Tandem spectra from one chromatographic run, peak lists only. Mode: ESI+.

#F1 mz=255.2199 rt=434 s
mass = np.array([93.068,95.084,97.099,105.028,107.084,109.100,111.078,111.116,121.099,123.115,125.093,125.131,129.090,135.115,137.129,139.111,149.130,153.127,154.127,163.074,163.147,167.143,177.161,182.159,219.209,220.213,237.219,238.222])
rel_int = np.array([14,11,22,10,17,18,20,31,22,26,30,21,31,39,17,44,51,14,10,16,35,15,22,16,100,36,56,21])

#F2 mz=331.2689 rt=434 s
mass = np.array([95.085,96.087,97.103,99.119,105.032,105.067,109.099,122.101,123.116,137.135,141.165,149.058,149.126,150.062,151.148,169.207,203.183,221.226,223.163,239.235,240.236,257.246,258.249,290.955,300.177,313.271,314.276,315.292])
rel_int = np.array([19,5,9,5,33,5,16,5,16,9,5,83,6,10,5,6,5,10,5,54,21,15,5,5,5,100,18,5])

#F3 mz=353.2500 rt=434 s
mass = np.array([126.132,175.118,200.013,212.135,213.107,217.034,231.142,269.013,291.301,294.281,308.138,311.143,314.146,331.300,331.352,351.172,351.205,351.264])
rel_int = np.array([64,70,58,79,76,61,91,82,64,70,61,58,52,100,76,61,58,61])

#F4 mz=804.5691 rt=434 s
mass = np.array([107.086,145.103,148.064,175.160,179.069,187.108,267.163,283.151,302.164,312.203,333.247,417.356,449.740,465.319,475.315,477.218,479.320,491.334,521.346,522.339,523.299,547.394,584.857,585.276,640.380,787.585,788.593,801.495])
rel_int = np.array([26,36,31,44,26,43,26,26,25,30,25,26,27,42,28,27,26,49,38,30,43,27,27,28,28,100,47,31])

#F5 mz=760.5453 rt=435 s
mass = np.array([123.076,133.083,141.162,161.060,163.080,176.148,177.109,221.134,241.245,254.901,285.275,295.076,309.185,329.303,331.185,335.199,365.128,391.200,397.241,449.303,472.178,547.322,548.341,567.278,743.552,744.560,745.550,757.392])
rel_int = np.array([13,19,10,8,8,8,31,10,8,8,20,8,13,12,8,8,9,8,10,16,11,10,8,8,100,50,10,9])

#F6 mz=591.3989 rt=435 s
mass = np.array([107.048,131.084,157.101,411.360,412.363,413.367,429.372,430.375])
rel_int = np.array([2,2,4,100,34,5,11,3])

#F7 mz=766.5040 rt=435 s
mass = np.array([112.080,125.100,147.122,158.099,159.113,177.107,178.122,191.174,208.121,233.126,235.906,250.115,269.059,270.139,300.280,337.096,396.238,402.224,411.322,450.301,463.795,507.286,516.250,525.254,745.387,762.573,763.457,763.604])
rel_int = np.array([43,53,39,39,51,53,49,51,39,39,45,41,43,39,43,69,45,49,45,76,51,43,41,41,47,100,43,47])

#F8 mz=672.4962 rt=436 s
mass = np.array([133.085,149.059,163.071,177.110,206.144,221.136,241.249,251.046,265.161,266.161,285.273,309.188,329.304,330.307,343.144,353.214,365.130,373.331,397.232,417.354,459.278,460.285,505.412,612.468,655.496,656.498,657.502,658.505])
rel_int = np.array([13,6,6,9,6,12,5,4,11,6,24,8,17,4,5,9,5,5,5,4,16,8,6,4,100,38,10,4])

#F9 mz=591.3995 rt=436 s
mass = np.array([107.086,135.116,145.053,153.070,158.109,159.114,173.129,183.114,210.139,211.146,267.190,277.147,293.180,321.125,337.097,355.211,393.340,411.359,412.362,413.009,413.367,427.347,429.372,430.379,433.227,487.283,589.407,589.482])
rel_int = np.array([3,4,3,3,3,4,2,3,3,4,2,2,4,2,2,3,3,100,24,3,10,4,11,5,2,3,5,2])

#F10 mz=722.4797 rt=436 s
mass = np.array([115.108,146.094,149.094,161.126,173.127,177.118,265.156,267.177,290.728,307.258,313.180,329.011,335.214,351.343,365.129,374.216,381.110,381.361,382.107,383.161,409.252,421.244,457.905,512.426,560.423,718.567,719.544,720.438])
rel_int = np.array([44,39,47,34,41,41,37,41,37,34,36,34,47,36,59,36,39,39,39,44,37,36,47,36,46,75,100,42])

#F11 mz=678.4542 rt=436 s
mass = np.array([105.034,123.083,161.143,163.108,165.090,169.152,222.148,267.190,287.277,293.092,337.104,338.103,339.108,343.152,365.133,365.242,366.138,367.143,373.259,376.338,453.241,455.377,657.503,658.507,674.533,675.438,675.536,676.424])
rel_int = np.array([7,4,4,4,4,4,4,4,4,4,68,18,4,6,100,5,19,8,4,4,4,4,7,8,20,7,12,6])

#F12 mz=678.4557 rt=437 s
mass = np.array([105.034,119.082,123.120,142.095,163.071,175.147,177.109,187.149,201.162,217.157,228.132,237.105,287.230,310.960,323.241,337.103,338.109,352.178,365.134,366.135,375.278,469.322,500.380,523.349,674.538,675.528,676.466,676.523])
rel_int = np.array([3,4,4,4,4,4,4,3,4,4,3,3,4,4,4,51,9,4,100,26,4,4,4,5,16,5,5,4])

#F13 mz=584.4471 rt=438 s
mass = np.array([117.090,133.084,153.050,177.110,195.121,221.137,239.144,265.168,266.162,283.171,285.281,309.190,329.301,343.307,365.852,371.225,374.324,402.663,427.782,479.395,484.366,526.341,567.445,568.449,569.452,581.373,581.602,582.368])
rel_int = np.array([3,22,3,17,3,5,3,11,4,8,16,6,15,4,3,15,3,4,3,6,4,3,100,55,7,7,4,5])

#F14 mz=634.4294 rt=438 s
mass = np.array([101.024,105.036,159.113,169.096,183.000,197.225,224.949,257.227,271.284,279.164,297.215,307.263,311.255,315.125,317.176,325.210,337.104,338.112,341.243,365.136,480.356,531.036,540.331,630.512,631.422,631.499,632.418,632.469])
rel_int = np.array([30,29,28,34,28,29,28,32,28,34,29,28,29,30,28,31,100,29,29,71,30,30,29,47,36,35,43,38])

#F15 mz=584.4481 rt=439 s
mass = np.array([117.089,133.084,161.116,177.111,197.223,221.137,241.249,265.162,283.174,285.276,286.280,309.190,329.303,371.225,372.230,479.392,523.417,567.445,568.449,569.451])
rel_int = np.array([3,18,2,16,3,9,2,4,3,17,3,3,8,16,3,3,2,100,26,9])

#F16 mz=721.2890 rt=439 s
mass = np.array([104.048,105.031,106.037,123.046,163.073,164.078,177.090,178.092,204.079,205.083,232.075,233.078,250.084,251.087,252.090,343.154,344.153,360.186,365.132,377.194,378.196,399.183,506.237,545.229,579.300,717.373,718.367,719.451])
rel_int = np.array([7,47,6,7,57,7,68,17,20,8,53,8,100,8,6,28,6,6,62,14,9,5,5,5,6,7,5,8])

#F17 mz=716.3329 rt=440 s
mass = np.array([101.060,105.032,106.034,111.043,123.041,163.072,177.089,178.093,232.076,255.159,343.152,353.076,353.258,355.274,356.260,377.194,378.197,385.187,415.224,505.240,506.240,523.249,576.870,577.299,578.296,579.303,699.329,700.331])
rel_int = np.array([3,28,3,3,9,8,100,15,3,2,2,4,2,2,3,49,21,2,2,7,3,4,2,16,6,4,4,2])

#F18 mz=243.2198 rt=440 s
mass = np.array([96.088,101.059,103.074,104.077,109.097,112.080,117.088,131.103,132.112,135.094,139.110,144.104,145.120,149.094,149.128,153.124,159.136,163.146,164.150,167.142,187.167,193.123,201.187,202.184,203.069,204.082,206.197,214.129])
rel_int = np.array([28,28,94,47,24,24,100,52,29,28,27,30,24,24,48,27,55,31,27,59,63,29,28,30,25,40,28,25])

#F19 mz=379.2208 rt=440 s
mass = np.array([105.033,177.069,178.076,203.072,204.079,205.082,232.073,233.076,250.084,251.088])
rel_int = np.array([3,4,2,12,18,4,27,4,100,18])

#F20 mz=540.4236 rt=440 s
mass = np.array([117.089,133.084,177.110,197.222,221.135,241.252,265.163,283.173,285.277,327.199,328.201,329.302,330.307,479.393,523.418,524.422,525.427])
rel_int = np.array([2,12,11,2,5,2,2,4,10,16,2,7,3,3,100,28,6])

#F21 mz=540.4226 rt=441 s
mass = np.array([97.100,111.112,133.084,134.088,177.111,184.204,197.225,221.137,241.248,261.106,265.158,269.140,283.170,285.165,285.277,309.185,327.199,328.208,329.300,435.368,462.272,471.223,479.392,522.980,523.418,524.424,525.425,537.301])
rel_int = np.array([2,3,19,2,15,3,4,9,3,3,3,3,4,2,13,5,23,5,7,3,2,2,4,3,100,35,7,3])

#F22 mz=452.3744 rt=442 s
mass = np.array([133.084,141.163,177.109,195.123,197.226,221.135,239.147,240.150,285.275,329.307,369.296,413.377,435.365,436.370,437.370])
rel_int = np.array([20,3,10,2,4,4,26,3,9,2,3,4,100,24,7])

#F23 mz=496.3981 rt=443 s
mass = np.array([89.058,111.125,117.090,133.083,134.085,166.123,173.130,177.110,178.110,195.119,221.135,239.150,241.251,265.166,283.171,284.178,285.276,286.280,329.305,391.332,413.321,435.356,436.363,476.382,479.393,480.396,481.402])
rel_int = np.array([2,2,3,15,4,2,3,16,3,3,6,6,5,5,19,4,16,3,5,3,3,3,3,2,100,40,8])

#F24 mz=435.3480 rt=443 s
mass = np.array([85.097,111.117,113.129,124.122,125.127,133.084,134.085,149.020,151.094,155.012,177.111,178.119,195.120,197.230,215.140,221.140,239.146,240.146,242.259,247.168,265.189,285.272,286.276,295.117,329.300,391.340,433.293,433.351])
rel_int = np.array([8,9,15,10,9,100,9,9,13,10,33,9,14,23,10,9,78,15,10,15,9,28,9,9,17,13,11,9])

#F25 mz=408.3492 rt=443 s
mass = np.array([125.129,127.148,133.083,151.093,177.111,195.120,196.123,197.227,241.253,285.279,347.319,365.133,391.339,392.344,393.346])
rel_int = np.array([2,3,19,3,9,37,4,4,4,5,2,3,100,27,4])

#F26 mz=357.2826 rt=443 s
mass = np.array([97.099,105.031,116.053,117.092,121.101,135.117,149.133,156.142,163.074,163.145,169.160,178.074,181.160,217.078,247.239,249.207,264.063,264.845,265.250,266.254,275.145,293.046,319.131,323.227,327.214,339.189,339.285,355.280])
rel_int = np.array([7,39,7,8,15,12,7,8,100,7,7,7,7,7,38,7,7,7,69,22,9,7,9,7,8,8,28,14])

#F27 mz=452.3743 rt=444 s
mass = np.array([127.145,133.084,177.110,195.120,197.224,239.147,240.148,241.250,285.276,286.281,329.305,347.314,391.337,399.358,435.366,436.368,437.372])
rel_int = np.array([3,21,11,3,4,43,3,3,9,2,8,2,4,2,100,26,6])

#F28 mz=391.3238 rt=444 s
mass = np.array([89.058,103.073,107.070,113.130,117.088,121.064,123.041,125.130,127.145,133.083,134.086,141.159,151.093,177.110,178.122,195.120,196.126,197.226,205.114,215.169,235.143,241.244,269.046,285.278,286.286,315.055,329.304,347.310])
rel_int = np.array([10,8,18,8,23,10,9,8,8,70,16,8,29,40,8,100,14,12,8,9,8,12,8,13,8,8,9,12])

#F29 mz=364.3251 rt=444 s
mass = np.array([107.067,113.129,127.147,133.084,141.162,151.095,152.099,155.176,197.224,241.249,285.274,325.201,347.313,348.316,349.323])
rel_int = np.array([2,3,4,24,4,100,8,3,6,2,7,2,68,20,2])

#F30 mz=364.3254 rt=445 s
mass = np.array([133.085,141.163,151.095,152.098,197.226,285.278,347.314,348.316,349.320])
rel_int = np.array([22,2,100,5,3,4,56,17,2])

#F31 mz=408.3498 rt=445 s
mass = np.array([89.059,107.069,112.085,113.133,133.085,134.088,135.085,141.161,151.097,155.081,173.114,177.109,195.121,197.125,239.050,251.048,285.282,286.281,294.172,329.306,345.317,347.316,365.142,366.135,371.295,391.340,392.343,393.352])
rel_int = np.array([4,4,2,3,11,4,2,4,4,2,2,11,57,2,3,6,6,2,3,3,2,4,2,4,2,100,24,4])

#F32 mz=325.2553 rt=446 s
mass = np.array([97.099,109.098,111.112,123.115,130.077,143.101,149.128,159.081,165.163,183.073,208.939,211.167,226.077,233.178,267.267,269.111,285.279,293.198,310.302])
rel_int = np.array([29,19,25,34,25,25,30,29,26,29,26,26,26,34,22,26,100,26,25])

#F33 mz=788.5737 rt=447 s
mass = np.array([121.097,137.094,173.151,174.152,193.120,201.105,217.198,231.191,247.096,279.842,289.232,299.255,302.147,307.235,325.193,327.178,345.229,351.146,377.222,379.330,397.161,397.296,477.047,604.771,631.806,771.601,772.581,786.605])
rel_int = np.array([35,38,67,63,37,45,37,70,38,52,100,35,42,35,37,37,38,35,38,42,40,37,37,38,37,70,47,37])

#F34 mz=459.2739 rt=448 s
mass = np.array([109.030,111.114,119.086,123.112,127.038,147.118,153.016,157.101,163.072,187.094,188.105,199.022,200.026,217.033,218.033,255.086,273.095,274.102,311.261,315.263,329.158,330.157,385.225,424.321,442.328,443.349,456.388,457.352])
rel_int = np.array([9,8,9,8,12,13,11,9,8,18,9,100,19,63,17,11,61,10,22,8,29,12,22,13,11,9,8,18])

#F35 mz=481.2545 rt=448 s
mass = np.array([126.088,127.072,135.044,142.116,145.104,151.146,159.083,181.120,189.115,193.119,195.056,199.097,215.170,261.087,270.283,278.254,284.689,295.220,301.139,385.332,386.223,401.101,404.249,425.212,430.352,432.363,466.391,479.332])
rel_int = np.array([36,42,36,44,41,37,39,36,41,41,37,36,36,36,37,36,37,42,41,41,36,39,36,36,49,37,100,71])

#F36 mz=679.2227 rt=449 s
mass = np.array([142.937,143.106,155.074,241.021,260.204,325.274,337.102,338.107,341.273,347.254,365.135,366.135,366.222,367.127,370.208,377.240,384.186,385.289,398.212,409.157,414.171,467.322,642.440,659.550,663.416,664.917,677.428,677.501])
rel_int = np.array([5,3,3,4,3,3,43,14,3,4,100,25,3,6,3,5,4,3,3,3,3,3,3,4,5,4,4,4])

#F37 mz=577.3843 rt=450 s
mass = np.array([109.097,133.085,141.110,147.112,149.128,187.108,208.135,233.230,261.107,277.220,301.170,309.279,310.279,311.223,337.103,338.109,349.256,353.291,365.138,366.137,444.384,527.345,539.407,547.346,568.896,569.390,569.895,575.391])
rel_int = np.array([13,25,26,16,13,14,15,13,17,15,13,100,17,15,95,22,15,17,37,22,23,17,15,16,43,32,21,24])

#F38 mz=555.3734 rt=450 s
mass = np.array([121.098,151.147,177.108,179.140,239.166,309.277,310.281,311.255,313.274,339.280,353.310,368.218,397.303,429.296,437.230,443.785,447.302,460.790,536.350,539.396,540.407,546.881,547.387,547.882,549.364,552.451,553.273,553.379])
rel_int = np.array([8,6,9,6,7,100,10,6,13,6,7,6,6,12,7,6,8,8,10,10,8,49,20,14,28,6,8,9])

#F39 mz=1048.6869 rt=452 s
mass = np.array([95.084,99.044,105.069,107.086,117.072,122.101,133.102,134.091,135.113,141.070,157.123,189.083,199.145,242.155,273.253,300.287,309.276,310.278,311.284,336.125,337.204,353.284,381.214,399.279,408.011,457.343,559.279,565.362])
rel_int = np.array([9,7,10,7,7,7,7,8,7,7,8,7,7,8,7,7,100,25,16,7,8,8,7,10,7,12,15,8])

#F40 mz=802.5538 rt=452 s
mass = np.array([101.016,145.058,190.875,201.117,221.136,234.187,246.056,251.056,261.106,270.283,271.153,283.127,283.260,284.263,285.272,286.267,301.111,335.181,351.213,365.136,386.097,463.303,490.328,559.278,633.409,662.402,765.527,785.559])
rel_int = np.array([9,11,9,12,10,10,9,10,10,9,9,14,100,16,11,9,10,10,11,11,11,9,10,14,9,10,11,11])

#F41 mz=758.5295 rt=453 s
mass = np.array([109.059,115.070,125.131,126.045,127.051,133.082,139.117,175.149,209.111,227.139,265.140,275.251,283.259,284.266,327.297,339.263,365.133,366.137,370.250,375.167,394.214,421.269,466.234,604.819,738.804,741.537,743.534,744.501])
rel_int = np.array([6,6,6,6,5,5,6,6,6,6,6,6,100,8,6,6,15,9,6,6,6,7,7,7,6,26,6,6])

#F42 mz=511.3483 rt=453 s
mass = np.array([93.066,135.116,163.141,186.147,211.129,229.151,258.229,265.159,265.260,277.108,295.233,303.191,309.277,310.279,341.140,373.221,387.235,493.401,502.863,503.354,503.514,503.871,504.362,505.331,505.834,506.342,509.335,509.370])
rel_int = np.array([6,11,6,5,5,7,6,6,5,7,5,5,100,27,7,5,5,5,27,17,6,11,5,13,14,7,6,6])

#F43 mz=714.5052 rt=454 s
mass = np.array([133.085,142.113,165.087,173.116,177.089,178.090,195.120,221.225,227.124,239.129,241.194,269.120,283.259,284.265,295.264,299.158,299.261,365.130,372.315,377.190,379.257,581.458,658.355,697.502,698.515,699.520,710.451,711.501])
rel_int = np.array([9,6,6,6,6,6,7,9,6,6,6,7,100,24,7,6,13,10,7,8,6,6,6,8,9,8,6,8])

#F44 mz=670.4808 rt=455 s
mass = np.array([109.101,119.090,129.054,131.067,133.082,137.096,149.055,152.058,181.122,221.138,242.186,283.261,284.267,285.265,337.104,359.186,365.134,366.124,405.248,415.343,427.237,433.318,437.720,589.427,653.485,654.490,655.451,667.462])
rel_int = np.array([6,4,5,5,8,5,8,4,5,5,5,100,24,5,6,4,14,5,4,5,5,5,5,7,30,8,4,6])

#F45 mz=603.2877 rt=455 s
mass = np.array([126.125,142.938,161.131,163.143,192.008,203.177,209.080,223.106,261.105,283.117,322.098,342.301,365.135,366.139,372.234,418.730,439.827,457.348,483.361,495.861,499.353,518.778,523.353,524.422,533.751,568.282,581.333,582.532])
rel_int = np.array([15,19,15,17,15,17,15,16,57,17,15,16,100,52,16,17,18,15,15,15,22,15,21,15,15,20,16,17])

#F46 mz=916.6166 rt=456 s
mass = np.array([116.059,117.088,175.092,175.144,201.159,261.164,265.156,267.161,309.277,310.279,311.282,314.138,321.214,371.242,501.388,561.337,565.952,603.354,623.458,655.973,677.966,725.458,789.982,899.634,900.633,901.629,906.361,914.571])
rel_int = np.array([3,3,3,3,3,3,3,3,100,25,12,4,3,3,3,3,4,3,3,3,3,3,3,12,7,3,3,3])

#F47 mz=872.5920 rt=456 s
mass = np.array([109.099,110.106,119.082,125.096,135.115,154.125,190.104,237.135,253.149,286.217,307.255,309.277,310.280,311.281,335.291,337.106,365.142,397.319,412.283,419.329,457.442,515.370,607.429,738.848,776.524,855.598,856.613,857.615])
rel_int = np.array([3,4,4,3,3,3,4,3,3,7,3,100,23,3,4,4,3,3,3,3,3,3,3,3,3,9,3,4])

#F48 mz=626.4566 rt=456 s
mass = np.array([133.098,146.073,151.150,157.103,165.124,209.152,221.133,233.184,237.120,256.271,283.261,284.267,312.234,328.294,395.363,415.341,521.404,545.400,546.402,572.228,574.423,590.293,590.443,596.366,602.207,609.451,610.459,611.442])
rel_int = np.array([6,5,5,7,6,6,8,6,6,5,100,40,5,5,6,6,6,69,26,6,5,6,6,6,6,49,19,9])

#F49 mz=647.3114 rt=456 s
mass = np.array([105.032,115.074,125.098,137.026,142.064,142.934,149.058,150.067,161.131,177.107,221.107,235.030,243.122,265.150,283.117,290.145,307.154,309.126,331.184,337.103,366.134,450.263,527.387,527.455,528.388,547.430,643.855,644.521])
rel_int = np.array([18,13,12,10,11,13,40,11,12,10,10,10,11,10,14,10,14,20,12,100,27,12,53,14,26,14,12,13])

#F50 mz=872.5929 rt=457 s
mass = np.array([95.084,109.064,109.102,123.081,127.108,133.083,175.122,177.168,222.146,227.130,239.179,247.237,309.277,310.280,311.283,336.292,353.305,365.138,441.362,503.341,529.345,696.651,697.313,855.602,856.601,857.607,869.547,870.511])
rel_int = np.array([3,3,3,3,2,5,2,5,2,3,2,3,100,31,4,2,3,3,4,3,3,3,2,16,7,6,3,3])

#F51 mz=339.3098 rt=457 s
mass = np.array([105.031,111.076,111.110,112.082,115.074,127.150,129.124,139.111,149.131,152.152,163.073,163.149,181.152,209.187,210.185,219.210,220.218,238.061,247.240,251.237,258.242,263.069,265.264,279.262,314.201,321.315,322.313,337.102])
rel_int = np.array([5,6,7,5,11,7,5,7,5,6,5,5,6,5,5,6,5,5,5,6,6,6,6,6,6,15,5,100])

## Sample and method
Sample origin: Homo sapiens
Mass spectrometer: maXis
Study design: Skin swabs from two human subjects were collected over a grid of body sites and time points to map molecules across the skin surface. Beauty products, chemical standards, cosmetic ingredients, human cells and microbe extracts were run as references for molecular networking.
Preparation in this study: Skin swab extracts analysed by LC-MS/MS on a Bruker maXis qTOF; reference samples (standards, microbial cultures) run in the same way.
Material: skin swab
Study: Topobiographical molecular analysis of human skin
